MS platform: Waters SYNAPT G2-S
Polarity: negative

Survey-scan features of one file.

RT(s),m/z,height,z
439,457.243,9.0e2,-
439,553.135,8.3e2,-
439,295.191,5.2e2,-
443,359.170,1.3e3,-
443,327.217,1.2e3,-
443,467.226,1.1e3,-
443,523.253,1.0e3,-
443,393.226,8.7e2,-
443,469.243,8.7e2,-
443,245.066,7.0e2,-
443,471.112,6.0e2,-
443,503.284,5.9e2,-
443,242.943,4.2e2,-
443,559.309,3.5e2,-
443,441.285,3.0e2,-
448,472.262,1.4e3,-
448,447.256,8.8e2,-
448,197.154,5.7e2,-
448,273.171,5.4e2,-
448,269.175,5.4e2,-
448,489.213,5.0e2,-
448,457.280,4.8e2,-
448,397.259,4.3e2,-
448,461.274,3.7e2,-
448,328.183,2.7e2,-
451,345.191,1.3e3,-
451,459.258,1.1e3,-
451,361.221,1.0e3,-
451,267.159,6.7e2,-
451,243.879,3.6e2,-
451,391.231,3.6e2,-
451,437.251,3.4e2,-
451,453.165,3.3e2,-
456,277.143,1.2e3,-
456,101.941,1.2e3,-
456,381.191,9.7e2,-
456,347.207,8.8e2,-
456,469.278,5.3e2,-
456,479.263,5.1e2,-
456,383.243,3.7e2,-
456,407.241,3.3e2,-
456,409.260,3.0e2,-
459,393.170,1.1e3,1
459,381.228,9.9e2,1
459,465.172,7.9e2,-
459,211.169,7.6e2,-
459,361.164,6.5e2,-
459,383.206,6.4e2,-
459,485.274,5.7e2,-
459,339.217,5.3e2,-
459,295.154,4.7e2,-
459,529.301,3.2e2,-
463,409.186,1.5e3,-
463,279.157,1.1e3,-
463,417.213,6.6e2,-
463,371.206,6.4e2,-
463,151.923,6.0e2,-
463,397.256,5.0e2,-
463,183.011,4.1e2,-
463,423.272,3.2e2,-
463,452.920,2.7e2,-
463,373.223,2.4e2,-
463,149.908,2.1e2,-
463,265.827,2.0e2,-
468,279.613,8.8e2,2
468,421.256,7.8e2,-
468,395.244,7.7e2,-
468,223.171,4.7e2,-
468,251.012,2.6e2,-
471,417.227,1.1e3,-
471,191.019,3.5e2,-
471,371.900,3.3e2,-
476,425.289,6.3e2,-
476,431.263,4.3e2,-
476,342.872,3.1e2,-
476,449.286,2.9e2,-
479,251.130,9.4e2,-
479,412.204,8.8e2,-
479,399.231,7.6e2,-
479,216.853,4.2e2,-
484,313.237,1.0e3,-
484,411.237,4.2e2,-
487,285.116,1.4e3,-
487,435.203,8.7e2,-
487,423.238,1.6e2,-
491,174.865,2.2e2,-
496,114.934,6.9e2,-
496,311.223,5.7e2,-
496,118.933,2.6e2,-
496,552.854,1.7e2,-
499,315.254,6.2e2,-
504,117.929,1.4e3,-
504,118.927,6.3e2,-
504,396.890,5.2e2,-
504,473.282,4.4e2,-
504,452.921,2.0e2,-
504,367.157,1.6e2,-
507,294.830,3.4e2,-
507,150.915,3.4e2,-
507,271.227,3.0e2,-
507,250.839,1.9e2,-
507,280.116,1.6e2,-
512,299.920,2.1e2,-
512,526.855,1.3e2,-
515,194.905,9.6e2,-
515,306.824,2.8e2,-
515,439.271,2.5e2,-
515,158.869,1.7e2,-
519,331.174,2.6e2,-
519,148.919,2.5e2,-
519,354.827,1.7e2,-
524,195.907,2.4e2,-
524,104.928,2.0e2,-
527,439.230,1.2e3,-
527,407.187,1.0e3,1
527,309.174,9.1e2,-
527,307.159,8.0e2,-
527,297.243,7.7e2,-
527,240.910,3.5e2,-
527,180.065,2.6e2,-
527,199.851,2.3e2,-
532,328.903,6.9e2,-
532,316.873,2.2e2,-
532,398.885,2.2e2,-
532,348.898,1.8e2,-
535,102.933,3.4e2,-
535,688.829,1.8e2,-
540,365.139,6.2e2,-
543,260.916,4.3e2,-
543,303.199,3.2e2,-
543,142.944,1.6e2,-
547,192.929,6.5e2,-
547,183.012,4.8e2,-
547,330.898,3.5e2,-
547,157.931,3.5e2,-
547,128.036,1.6e2,-
552,353.199,4.4e2,-
555,340.857,2.1e2,-
560,311.202,1.5e3,-
560,146.939,6.7e2,-
560,187.942,6.6e2,-
560,102.949,6.3e2,-
560,146.924,4.4e2,-
560,194.924,2.7e2,-
560,322.826,1.7e2,-
563,326.903,7.1e2,-
563,274.886,5.2e2,-
563,412.864,5.2e2,-
563,231.932,4.9e2,-
563,421.227,3.1e2,-
563,496.823,2.3e2,-
568,190.928,9.9e2,-
568,377.272,4.7e2,-
568,426.835,4.7e2,-
568,662.750,4.1e2,-
568,762.680,3.2e2,-
568,442.807,3.2e2,-
568,290.859,3.2e2,-
568,235.925,3.1e2,-
572,410.863,6.8e2,-
572,342.875,5.3e2,-
572,394.889,5.2e2,-
572,238.836,5.1e2,-
572,294.182,3.6e2,-
572,574.783,3.6e2,-
572,662.737,3.4e2,-
572,249.965,3.3e2,-
572,458.780,3.0e2,-
572,630.798,2.8e2,-
572,367.907,2.6e2,-
572,802.709,2.3e2,-
572,734.667,2.1e2,-
572,262.912,2.1e2,-
575,327.127,5.9e2,-
575,258.916,5.8e2,-
575,458.867,4.3e2,-
575,746.698,4.0e2,-
575,714.757,3.9e2,-
575,100.926,3.8e2,-
575,602.775,3.6e2,-
575,374.817,3.5e2,-
575,477.197,3.4e2,-
575,129.936,3.4e2,-
575,408.850,3.3e2,-
575,786.684,3.2e2,-
575,542.741,2.7e2,-
575,374.905,2.7e2,-
575,680.720,2.2e2,-
580,768.690,5.5e2,-
580,170.944,3.9e2,-
580,764.761,3.8e2,-
580,135.895,3.4e2,-
580,594.757,2.8e2,-
580,306.826,2.7e2,-
580,596.759,2.1e2,-
584,784.682,6.1e2,-
584,431.191,5.2e2,-
584,646.769,4.1e2,-
584,828.644,3.5e2,-
584,800.653,3.5e2,-
584,768.710,3.3e2,-
584,600.763,2.7e2,-
584,690.831,2.7e2,-
584,199.851,2.5e2,-
584,482.780,2.5e2,-
584,222.840,2.3e2,-
584,195.906,2.2e2,-
584,562.809,2.1e2,-
588,381.231,1.1e3,1
588,118.929,5.1e2,-
588,798.714,4.5e2,-
588,448.820,3.8e2,-
588,308.915,3.0e2,-
588,526.765,2.6e2,-
588,299.920,2.2e2,-
588,138.020,1.9e2,-
592,820.716,1.4e3,-
592,200.859,1.2e3,-
592,532.783,8.3e2,-
592,129.935,5.6e2,-
592,688.829,4.8e2,-
592,744.701,4.5e2,-
592,213.016,4.4e2,-
592,678.713,3.8e2,-
592,494.822,3.5e2,-
592,560.793,3.0e2,-
592,201.858,2.5e2,-
592,748.705,2.4e2,-
592,392.877,2.4e2,-
597,258.915,7.6e2,-
597,328.810,6.8e2,-
597,812.684,6.4e2,-
597,830.657,6.3e2,-
597,142.929,5.7e2,-
597,306.919,5.6e2,-
597,846.636,5.2e2,-
597,694.776,5.1e2,-
597,840.777,5.0e2,-
597,696.770,4.0e2,-
597,814.691,3.8e2,-
597,113.989,3.2e2,-
597,179.055,3.2e2,-
597,618.739,3.1e2,-
597,329.809,2.9e2,-
597,714.748,2.9e2,-
597,774.791,2.6e2,-
597,732.733,2.4e2,-
597,800.707,2.3e2,-
597,849.659,2.2e2,-
600,642.762,8.1e2,-
600,628.785,4.9e2,-
600,604.870,4.4e2,-
600,184.864,4.3e2,-
600,810.673,4.0e2,-
600,501.844,3.4e2,-
600,379.158,2.2e2,-
600,154.947,2.0e2,-
604,102.957,1.2e3,-
604,838.682,9.6e2,-
604,626.789,7.5e2,-
604,101.934,7.2e2,-
604,806.735,5.5e2,-
604,321.209,4.5e2,-
604,576.776,4.2e2,-
604,782.746,3.6e2,-
604,690.681,3.5e2,-
604,756.818,3.5e2,-
604,312.837,3.3e2,-
604,762.667,3.3e2,-
604,786.673,3.1e2,-
604,401.911,2.8e2,-
604,522.757,2.7e2,-
609,778.736,6.3e2,-
609,101.942,5.6e2,-
609,402.908,5.2e2,-
609,610.814,4.1e2,-
609,358.848,4.0e2,-
609,356.836,3.2e2,-
609,716.701,3.1e2,-
609,564.746,2.5e2,-
609,349.897,2.2e2,-
612,644.760,7.5e2,-
612,380.835,6.0e2,-
612,279.163,6.0e2,-
612,762.762,5.0e2,-
612,730.727,4.4e2,-
612,830.749,4.3e2,-
612,341.199,2.6e2,-
617,136.892,7.9e2,-
617,212.910,7.6e2,-
617,742.694,7.0e2,-
617,492.812,4.8e2,-
617,802.649,4.5e2,-
617,272.880,3.7e2,-
617,692.677,2.6e2,-
617,137.966,1.9e2,-
620,780.735,4.7e2,-
620,760.672,4.5e2,-
620,146.922,3.4e2,-
620,134.061,3.1e2,-
620,842.767,2.4e2,-
620,776.653,2.0e2,-
625,704.805,1.1e3,-
625,658.739,7.5e2,-
625,602.771,4.8e2,-
625,544.824,3.3e2,-
625,114.990,2.4e2,-
625,250.965,1.8e2,-
629,810.685,1.0e3,-
629,728.722,6.5e2,-
629,380.842,4.4e2,-
629,848.723,3.7e2,-
629,548.753,3.2e2,-
629,789.765,3.0e2,-
629,142.996,2.4e2,-
629,778.719,2.3e2,-
632,228.884,5.6e2,-
632,249.963,3.4e2,-
632,330.899,3.4e2,-
632,637.821,2.7e2,-
632,198.945,2.1e2,-
632,788.674,2.0e2,-
637,114.949,1.2e3,-
637,296.873,8.8e2,-
637,712.748,5.6e2,-
637,592.747,4.3e2,-
637,424.825,3.7e2,-
637,522.763,3.2e2,-
637,115.950,3.1e2,-
637,126.933,2.4e2,-
637,239.067,2.4e2,-
640,754.727,8.6e2,-
640,406.854,7.8e2,-
640,474.841,6.1e2,-
640,340.863,5.1e2,-
640,772.696,3.8e2,-
640,732.671,3.1e2,-
640,669.773,3.0e2,-
640,678.803,2.9e2,-
640,578.778,2.4e2,-
640,517.821,2.4e2,-
640,180.900,2.2e2,-
645,726.724,1.0e3,-
645,490.814,8.0e2,-
645,812.679,5.8e2,-
645,464.806,4.6e2,-
645,653.794,3.8e2,-
645,718.692,3.7e2,-
649,826.652,6.7e2,-
649,632.724,5.2e2,-
649,129.929,4.9e2,-
649,606.722,4.4e2,-
649,832.662,3.9e2,-
649,548.769,3.4e2,-
649,213.037,2.7e2,-
654,434.855,8.6e2,-
654,328.810,7.9e2,-
654,842.631,4.8e2,-
654,610.819,4.8e2,-
654,244.976,4.4e2,-
654,569.828,3.4e2,-
654,426.838,3.3e2,-
654,601.779,3.1e2,-
654,823.694,3.0e2,-
654,740.748,2.9e2,-
654,442.811,2.7e2,-
654,317.951,2.6e2,-
654,365.873,2.2e2,-
654,795.717,2.1e2,-
657,756.725,3.3e2,-
657,179.054,2.1e2,-
657,533.798,2.1e2,-
657,773.797,2.0e2,-
657,656.795,2.0e2,-
657,181.976,2.0e2,-
661,700.715,8.1e2,-
661,380.834,6.9e2,-
661,237.945,4.7e2,-
661,428.836,3.7e2,-
661,141.924,3.4e2,-
661,834.672,2.4e2,-
661,192.972,1.6e2,-
665,768.702,1.3e3,-
665,796.706,6.7e2,-
665,466.801,4.0e2,-
665,174.933,3.6e2,-
665,716.673,2.2e2,-
665,596.759,2.0e2,-
669,846.722,5.9e2,-
669,592.748,5.7e2,-
669,830.655,4.2e2,-
669,824.706,3.9e2,-
669,433.860,3.8e2,-
669,548.757,3.6e2,-
669,702.700,3.0e2,-
669,808.739,2.9e2,-
669,250.964,2.9e2,-
669,382.838,2.6e2,-
669,157.931,2.0e2,-
669,805.627,1.8e2,-
